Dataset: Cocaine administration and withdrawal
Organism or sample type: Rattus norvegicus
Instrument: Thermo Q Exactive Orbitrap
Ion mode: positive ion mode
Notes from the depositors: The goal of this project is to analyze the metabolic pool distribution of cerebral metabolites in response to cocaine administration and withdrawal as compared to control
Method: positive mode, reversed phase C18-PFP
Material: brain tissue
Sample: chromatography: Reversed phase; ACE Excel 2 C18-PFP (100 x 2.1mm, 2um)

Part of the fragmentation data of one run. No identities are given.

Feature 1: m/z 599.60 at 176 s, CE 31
    217.20 72
    245.01 160
    416.24 79
    493.15 52
    534.00 82
    538.39 174
    546.22 54
    562.61 57
    563.21 95
    566.15 42
    568.70 1000
    581.85 44
    586.26 357
    590.54 446

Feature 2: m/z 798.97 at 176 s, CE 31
    673.52 197
    674.30 205
    691.25 240
    711.20 197
    717.25 463
    718.01 216
    739.26 247
    752.87 514
    754.55 470
    760.33 256
    761.10 197
    786.40 201
    787.01 1000
    787.83 364

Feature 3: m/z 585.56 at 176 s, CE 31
    345.81 272
    444.09 250
    444.98 125
    466.41 210
    500.21 133
    517.93 1000
    518.59 499
    520.27 194
    536.97 205
    537.84 252
    538.56 220
    540.61 116
    544.99 301
    567.55 121

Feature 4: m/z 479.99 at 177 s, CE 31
    245.20 64
    259.46 52
    268.12 64
    282.12 49
    328.91 46
    337.54 199
    338.29 72
    346.25 799
    416.15 110
    426.73 1000
    449.30 56
    454.40 139
    458.88 70
    469.18 86

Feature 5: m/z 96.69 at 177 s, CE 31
    55.07 561
    67.07 43
    68.23 203
    69.08 1000
    79.15 927

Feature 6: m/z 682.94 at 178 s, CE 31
    235.22 493
    263.07 390
    493.40 135
    550.13 147
    562.69 188
    568.71 1000
    578.10 188
    605.58 553
    611.13 171
    612.43 193
    613.07 217
    617.14 667
    660.16 301
    673.39 254

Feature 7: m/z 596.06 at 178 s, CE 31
    217.10 89
    245.00 223
    416.18 92
    488.58 65
    530.48 88
    534.80 209
    535.50 65
    557.77 85
    562.36 59
    563.34 152
    564.09 1000
    576.53 45
    582.86 292
    586.97 379

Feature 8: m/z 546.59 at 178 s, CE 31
    235.23 586
    263.04 592
    426.18 520
    426.89 1000
    434.76 350
    440.19 521
    448.59 389
    449.22 408
    458.81 237
    495.63 632
    504.12 535
    509.84 275
    512.82 510
    534.03 241

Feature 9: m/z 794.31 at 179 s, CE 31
    518.16 160
    563.06 192
    674.36 249
    691.29 244
    706.94 255
    712.82 654
    732.27 170
    748.33 291
    749.96 287
    755.40 198
    756.10 169
    776.36 188
    782.23 1000
    783.10 446

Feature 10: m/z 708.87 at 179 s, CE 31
    220.11 152
    237.19 567
    336.26 551
    495.28 1000
    496.32 247
    578.30 374
    594.34 177
    659.18 415
    665.01 674
    675.82 663
    679.34 216
    693.37 193
    696.86 352
    698.40 152

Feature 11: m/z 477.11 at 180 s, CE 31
    245.01 92
    268.20 106
    282.06 61
    332.25 57
    337.64 229
    338.35 59
    346.28 666
    347.29 53
    416.11 89
    423.36 1000
    450.86 191
    454.89 68
    455.53 74
    466.29 85

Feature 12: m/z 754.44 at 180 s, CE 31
    478.23 240
    559.31 1000
    560.24 204
    577.18 297
    596.27 173
    630.28 188
    648.26 124
    669.94 401
    699.84 179
    704.14 689
    704.96 280
    708.09 577
    741.23 130
    745.17 166

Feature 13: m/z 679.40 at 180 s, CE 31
    235.17 751
    263.08 504
    449.24 198
    558.02 222
    563.88 1000
    564.68 139
    578.18 218
    600.63 476
    606.99 253
    609.06 141
    613.41 379
    614.02 271
    655.46 139
    668.51 305

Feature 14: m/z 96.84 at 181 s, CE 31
    55.04 509
    67.17 134
    69.10 1000
    79.08 834
    81.20 11
    97.19 13

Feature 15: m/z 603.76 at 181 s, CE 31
    201.16 94
    419.73 93
    488.61 120
    531.46 284
    532.47 128
    559.04 786
    559.65 1000
    577.30 234
    583.59 101
    588.16 355
    590.07 487
    590.87 168
    592.48 230
    595.97 154

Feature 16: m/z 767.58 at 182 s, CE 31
    520.95 365
    570.34 252
    644.86 716
    669.83 285
    674.35 351
    681.80 352
    687.41 324
    698.84 191
    727.89 191
    735.99 271
    736.72 310
    752.03 227
    755.44 1000
    756.39 879

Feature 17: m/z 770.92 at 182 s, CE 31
    600.04 60
    608.36 101
    649.56 65
    693.34 434
    694.33 98
    698.85 44
    716.62 128
    717.32 226
    720.16 81
    720.92 42
    724.35 118
    725.81 57
    726.51 1000
    746.03 66

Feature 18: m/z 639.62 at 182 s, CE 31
    483.86 406
    511.71 434
    521.01 632
    539.56 244
    559.33 365
    561.96 308
    566.95 329
    570.42 1000
    591.80 333
    595.52 541
    605.64 301
    614.83 542
    623.03 297
    627.82 422

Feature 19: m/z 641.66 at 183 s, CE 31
    235.16 791
    263.09 599
    513.67 1000
    521.39 312
    550.56 511
    561.82 292
    567.02 257
    570.24 297
    571.09 341
    575.90 432
    595.63 252
    605.65 344
    624.25 683
    625.13 275

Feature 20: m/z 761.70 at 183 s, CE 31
    478.24 188
    559.17 228
    560.24 113
    568.68 329
    577.16 189
    606.23 111
    611.28 96
    630.22 80
    679.44 333
    706.82 156
    711.35 1000
    712.50 81
    717.51 397
    748.37 84

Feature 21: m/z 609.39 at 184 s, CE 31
    426.78 85
    532.31 114
    538.37 158
    559.23 141
    565.92 122
    568.63 1000
    570.70 83
    577.24 190
    590.61 86
    591.64 94
    594.99 142
    595.59 83
    598.94 182
    599.81 349

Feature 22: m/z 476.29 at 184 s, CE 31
    459.21 1000

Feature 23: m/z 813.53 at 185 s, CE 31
    600.06 58
    649.69 60
    693.51 408
    698.93 48
    717.15 290
    726.44 1000
    727.54 77
    766.35 111
    767.07 68
    778.43 145
    779.46 63
    788.54 63
    791.15 437
    792.13 127

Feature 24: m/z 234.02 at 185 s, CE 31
    217.10 1000

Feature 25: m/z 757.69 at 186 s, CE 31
    478.22 263
    559.16 431
    560.18 235
    564.01 1000
    577.27 258
    600.78 230
    674.57 414
    707.61 897
    708.34 373
    712.61 853
    713.38 281
    742.06 183
    743.85 217
    744.74 345

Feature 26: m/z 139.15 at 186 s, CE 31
    79.04 19
    81.01 34
    83.10 65
    93.15 26
    95.14 41
    97.14 34
    107.12 89
    110.30 137
    111.13 575
    112.08 60
    120.02 22
    121.07 1000
    125.17 18
    139.16 824

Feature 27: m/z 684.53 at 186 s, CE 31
    483.73 108
    484.34 33
    511.50 58
    595.43 47
    605.98 76
    607.21 58
    625.14 51
    627.63 35
    629.88 49
    644.73 1000
    656.35 83
    669.88 175
    673.92 132
    674.68 80

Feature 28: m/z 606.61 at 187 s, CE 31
    478.24 89
    506.53 75
    532.11 81
    535.09 158
    559.27 149
    562.68 138
    563.98 1000
    567.23 101
    577.18 257
    578.22 72
    591.38 184
    592.26 120
    594.80 294
    595.62 277

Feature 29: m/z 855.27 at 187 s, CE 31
    625.19 149
    644.92 718
    664.08 249
    681.63 279
    706.33 199
    707.32 233
    755.43 348
    777.25 148
    792.68 242
    793.59 1000
    830.63 183
    836.34 359
    837.07 171
    841.75 203

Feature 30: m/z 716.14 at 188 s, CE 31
    520.91 620
    559.30 514
    570.48 1000
    605.69 384
    606.31 452
    610.12 403
    635.09 410
    651.09 503
    663.59 496
    669.73 587
    670.39 950
    702.07 554
    703.08 278
    704.25 322

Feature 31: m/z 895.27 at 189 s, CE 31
    745.53 67
    763.52 78
    789.59 80
    813.11 128
    814.10 73
    828.86 83
    829.73 149
    838.29 1000
    839.31 204
    846.30 78
    877.56 77
    878.46 93
    881.76 204
    885.26 90

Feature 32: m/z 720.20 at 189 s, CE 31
    478.10 212
    513.52 526
    550.33 141
    559.14 312
    560.28 145
    577.26 230
    605.49 186
    624.22 225
    662.46 556
    665.52 140
    670.03 1000
    699.47 160
    705.03 292
    705.84 188

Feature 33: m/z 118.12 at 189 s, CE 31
    72.09 1000

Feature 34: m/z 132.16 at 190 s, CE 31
    86.12 1000

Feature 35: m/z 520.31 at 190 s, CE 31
    309.07 10
    415.29 11
    459.23 15
    503.18 1000

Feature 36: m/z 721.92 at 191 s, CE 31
    520.91 506
    556.55 261
    561.62 273
    568.62 194
    570.35 537
    570.97 259
    605.56 294
    617.18 332
    660.37 364
    663.22 275
    664.07 228
    679.55 1000
    705.66 184
    711.56 430

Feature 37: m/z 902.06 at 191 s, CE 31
    521.05 163
    605.59 198
    717.34 187
    754.44 162
    763.43 133
    816.81 214
    822.35 180
    843.82 289
    851.97 968
    852.58 1000
    853.23 711
    867.71 150
    877.42 204
    878.51 213

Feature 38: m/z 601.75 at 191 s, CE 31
    439.33 86
    495.74 77
    520.97 228
    538.35 129
    542.99 136
    561.84 197
    562.78 92
    565.83 321
    568.73 1000
    570.24 252
    570.90 134
    576.90 207
    586.04 107
    589.51 65

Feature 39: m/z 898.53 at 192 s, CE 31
    520.98 87
    563.41 92
    749.91 89
    763.37 92
    794.22 158
    817.86 178
    835.95 90
    836.80 181
    844.97 657
    845.73 1000
    859.48 102
    863.73 116
    877.52 122
    878.43 118

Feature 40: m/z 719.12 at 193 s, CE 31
    520.84 535
    562.08 319
    563.78 324
    570.33 584
    571.14 418
    605.72 272
    606.56 407
    613.68 319
    638.43 392
    655.96 462
    663.50 280
    674.72 1000
    706.93 493
    707.69 271

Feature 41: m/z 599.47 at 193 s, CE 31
    423.25 73
    491.96 85
    520.99 221
    535.04 101
    539.93 69
    542.92 102
    561.71 123
    562.85 377
    564.07 1000
    566.98 78
    570.44 309
    571.44 67
    576.81 214
    586.23 69

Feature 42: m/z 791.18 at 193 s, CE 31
    559.40 1000
    596.06 269
    596.67 232
    607.26 288
    625.28 227
    669.98 239
    706.31 295
    707.30 348
    708.09 537
    724.47 503
    728.68 454
    751.25 486
    777.50 499
    778.33 309

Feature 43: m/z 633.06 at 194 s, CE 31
    531.34 232
    559.28 1000
    563.66 112
    588.03 436
    592.45 277
    596.12 355
    596.92 145
    601.48 476
    602.21 475
    605.86 763
    607.14 345
    608.30 220
    610.18 497
    622.21 140

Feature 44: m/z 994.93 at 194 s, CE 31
    385.16 69
    822.33 42
    823.05 43
    860.83 129
    866.37 1000
    866.97 589
    883.54 51
    884.56 44
    890.35 158
    921.90 48
    927.60 424
    928.28 304
    950.36 83
    951.10 86

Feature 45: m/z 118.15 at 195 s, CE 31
    72.06 1000
    100.06 12

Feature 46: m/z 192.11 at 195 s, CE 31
    123.10 484
    124.11 48
    132.13 50
    133.09 95
    137.06 442
    147.07 67
    150.03 1000
    151.04 135
    159.91 63
    163.12 115
    165.10 93
    174.16 106
    175.09 46
    192.08 404

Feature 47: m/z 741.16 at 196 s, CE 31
    515.26 294
    548.23 208
    619.02 252
    624.00 476
    632.71 346
    633.46 223
    659.65 152
    660.52 266
    668.61 1000
    673.79 934
    677.31 576
    682.34 639
    682.95 637
    687.30 215

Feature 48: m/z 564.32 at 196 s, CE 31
    221.14 11
    265.03 12
    309.15 16
    353.13 16
    441.23 13
    459.24 14
    503.20 18
    529.16 16
    547.19 1000

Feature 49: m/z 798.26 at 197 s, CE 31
    568.72 1000
    605.45 436
    607.24 292
    608.22 249
    679.43 412
    706.24 426
    707.26 352
    717.26 382
    717.98 256
    735.82 331
    736.52 238
    754.69 376
    760.44 610
    786.85 229

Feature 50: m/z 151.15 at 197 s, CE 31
    107.14 33
    122.38 56
    123.10 1000
    124.10 247
    132.11 10
    133.14 14

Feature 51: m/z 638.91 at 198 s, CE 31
    495.58 192
    538.40 164
    568.74 1000
    595.29 328
    599.39 348
    605.63 459
    607.25 149
    608.23 220
    611.33 634
    612.31 190
    612.93 503
    617.23 523
    625.17 234
    628.00 250

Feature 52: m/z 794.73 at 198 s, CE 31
    563.73 749
    564.40 838
    600.96 708
    607.09 573
    608.19 478
    625.21 446
    706.45 798
    712.59 801
    724.22 576
    728.25 494
    732.44 1000
    749.87 436
    756.07 803
    777.48 489

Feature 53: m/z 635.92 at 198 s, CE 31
    534.80 240
    562.76 193
    563.87 685
    564.52 274
    567.07 165
    591.61 484
    595.69 140
    600.77 430
    606.41 1000
    607.23 429
    608.29 202
    609.37 741
    613.71 616
    625.11 383

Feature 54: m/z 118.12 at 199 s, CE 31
    72.08 1000
    100.08 11

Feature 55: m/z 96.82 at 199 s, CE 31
    55.11 349
    67.10 139
    69.17 1000
    79.09 896
    97.21 102

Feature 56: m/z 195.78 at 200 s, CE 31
    89.07 15
    133.19 20
    137.15 16
    149.09 15
    150.11 10
    151.06 34
    154.05 24
    163.91 1000
    167.05 20
    168.20 15
    177.07 95
    178.04 66
    179.06 20
    181.66 18

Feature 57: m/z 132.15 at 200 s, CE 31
    86.10 1000

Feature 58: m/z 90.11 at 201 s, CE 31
    57.12 75
    58.24 16
    59.25 13
    60.20 12
    61.32 250
    62.13 336
    70.28 13
    72.08 1000
    73.05 61
    90.14 22

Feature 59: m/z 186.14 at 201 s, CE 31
    98.18 47
    110.09 483
    111.05 46
    123.16 79
    139.10 81
    140.10 60
    141.08 52
    151.20 46
    154.04 46
    157.12 64
    167.06 1000
    168.21 371
    169.06 386
    170.04 69

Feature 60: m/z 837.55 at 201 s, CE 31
    478.20 150
    559.22 197
    577.22 186
    586.60 1000
    630.29 137
    641.75 169
    650.66 221
    752.72 389
    764.74 144
    770.54 566
    771.22 291
    809.43 178
    810.06 260
    825.78 141

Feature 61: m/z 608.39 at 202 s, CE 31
    221.14 13
    265.02 13
    309.26 12
    353.10 20
    397.39 19
    441.09 13
    503.33 14
    547.34 17
    573.13 15
    591.18 1000

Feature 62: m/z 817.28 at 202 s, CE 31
    319.18 546
    387.21 488
    447.12 256
    583.31 612
    584.32 165
    593.95 151
    649.18 197
    657.84 152
    696.41 172
    758.58 1000
    759.45 239
    760.11 166
    799.27 353
    800.15 360

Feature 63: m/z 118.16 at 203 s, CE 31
    72.08 1000
    100.01 12

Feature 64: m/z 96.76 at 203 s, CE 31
    55.13 501
    67.21 33
    69.17 1000
    79.07 785
    80.05 56
    81.13 47
    96.87 57

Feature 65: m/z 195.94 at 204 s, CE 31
    89.16 14
    133.14 15
    135.15 11
    149.10 16
    150.30 11
    151.04 29
    153.09 16
    154.09 18
    163.92 1000
    167.08 14
    177.06 68
    178.04 86
    179.02 26
    181.89 14

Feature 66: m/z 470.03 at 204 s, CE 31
    396.11 1000
    397.13 301
    398.04 39
    423.13 233
    424.27 128
    425.14 51
    426.39 36
    439.00 37
    447.64 75
    448.28 61
    450.65 111
    451.43 138
    452.14 190
    453.18 72

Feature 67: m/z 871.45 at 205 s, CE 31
    518.02 1000
    567.60 192
    645.68 161
    665.60 270
    684.89 256
    708.70 241
    753.59 258
    783.62 346
    788.87 259
    820.26 365
    824.73 646
    846.47 451
    850.44 203
    851.37 189

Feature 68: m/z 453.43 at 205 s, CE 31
    209.15 105
    210.19 43
    226.27 60
    227.33 14
    336.19 75
    337.25 21
    343.42 14
    417.34 21
    435.36 1000
    436.34 304

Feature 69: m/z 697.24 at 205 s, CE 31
    513.19 50
    517.90 93
    594.45 54
    595.44 91
    636.58 52
    640.28 55
    645.06 148
    656.51 65
    660.07 1000
    665.62 288
    666.54 57
    670.40 66
    673.58 47
    685.08 57

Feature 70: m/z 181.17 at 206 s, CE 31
    132.40 30
    133.15 506
    134.13 1000
    135.11 330
    136.10 38
    149.02 13
    160.90 19
    161.97 33
    163.00 19

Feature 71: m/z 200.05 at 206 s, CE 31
    74.17 145
    100.15 53
    111.12 52
    124.03 62
    125.05 119
    135.06 33
    153.25 34
    154.11 683
    163.17 48
    167.19 86
    171.25 65
    181.03 346
    182.15 1000
    183.04 392

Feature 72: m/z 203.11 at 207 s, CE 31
    143.11 70
    144.64 24
    154.18 35
    156.12 262
    157.20 53
    158.39 92
    159.14 1000
    160.18 121
    161.02 31
    170.16 62
    172.01 27
    184.12 88
    185.17 304
    186.00 121

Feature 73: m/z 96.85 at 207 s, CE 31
    69.01 942
    79.10 1000
    96.99 295

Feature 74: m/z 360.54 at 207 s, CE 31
    268.49 64
    276.30 55
    297.10 101
    299.28 69
    311.17 475
    312.22 1000
    313.27 625
    314.33 188
    317.07 410
    340.12 144
    341.15 507
    342.21 418
    343.26 52
    360.19 75

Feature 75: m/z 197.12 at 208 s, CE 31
    124.05 1000
    135.22 32
    151.11 28
    152.11 26
    161.21 22
    163.20 73
    164.17 101
    165.01 66
    166.12 33
    168.18 79
    169.26 46
    178.07 188
    179.16 271
    180.18 131

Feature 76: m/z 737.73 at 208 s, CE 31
    387.23 56
    526.07 46
    583.32 27
    594.03 161
    658.01 38
    675.24 28
    698.66 26
    701.63 33
    716.16 27
    719.19 1000
    720.20 217
    721.14 31
    722.25 110
    727.04 49

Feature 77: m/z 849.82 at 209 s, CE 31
    631.60 134
    723.73 261
    742.63 107
    746.19 119
    752.12 726
    759.87 133
    775.81 406
    779.01 139
    785.11 1000
    786.03 234
    809.57 275
    832.01 364
    834.18 125
    837.61 176

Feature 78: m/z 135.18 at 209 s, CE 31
    88.59 35
    89.19 1000
    91.11 10
    103.06 16
    107.02 80
    117.06 17
    135.17 77

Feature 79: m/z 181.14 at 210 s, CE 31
    132.29 47
    133.16 603
    134.12 1000
    135.11 234
    136.17 17
    148.98 39
    161.09 17
    162.05 29
    163.04 16

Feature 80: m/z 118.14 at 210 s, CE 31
    72.11 1000
    100.07 11

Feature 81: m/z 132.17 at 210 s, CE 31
    86.13 1000
    113.09 10
    114.05 14

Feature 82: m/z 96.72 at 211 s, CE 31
    55.10 350
    67.26 61
    69.13 863
    79.14 1000
    96.79 49

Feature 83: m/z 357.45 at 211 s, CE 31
    340.20 721
    348.61 1000
    349.26 33

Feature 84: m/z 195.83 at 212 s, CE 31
    89.13 15
    133.14 15
    135.11 13
    137.08 15
    149.05 17
    151.07 28
    154.14 16
    163.31 127
    164.00 1000
    167.13 13
    177.10 63
    178.07 62
    179.07 23
    181.74 14

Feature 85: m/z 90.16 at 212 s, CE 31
    57.11 58
    59.18 35
    60.07 30
    61.38 263
    62.08 401
    72.03 1000
    73.05 39

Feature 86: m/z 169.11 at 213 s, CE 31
    107.21 22
    109.20 17
    123.16 40
    136.95 128
    141.11 78
    150.09 872
    151.11 1000
    152.09 15

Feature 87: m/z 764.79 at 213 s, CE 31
    304.84 220
    452.55 164
    608.39 1000
    609.40 303
    645.02 302
    678.10 232
    685.11 468
    701.35 151
    707.44 148
    708.51 478
    709.19 338
    718.06 498
    737.21 162
    750.28 250

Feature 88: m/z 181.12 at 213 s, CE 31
    133.07 621
    134.09 1000
    135.13 258
    136.19 17
    148.97 246
    160.98 26
    161.99 39
    163.05 48

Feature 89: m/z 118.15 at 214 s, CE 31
    72.09 1000

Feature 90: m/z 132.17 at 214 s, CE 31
    86.20 1000

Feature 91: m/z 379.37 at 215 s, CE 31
    244.14 20
    245.13 32
    258.19 11
    273.55 16
    317.49 15
    361.27 16
    362.26 680
    370.67 1000
    371.29 39
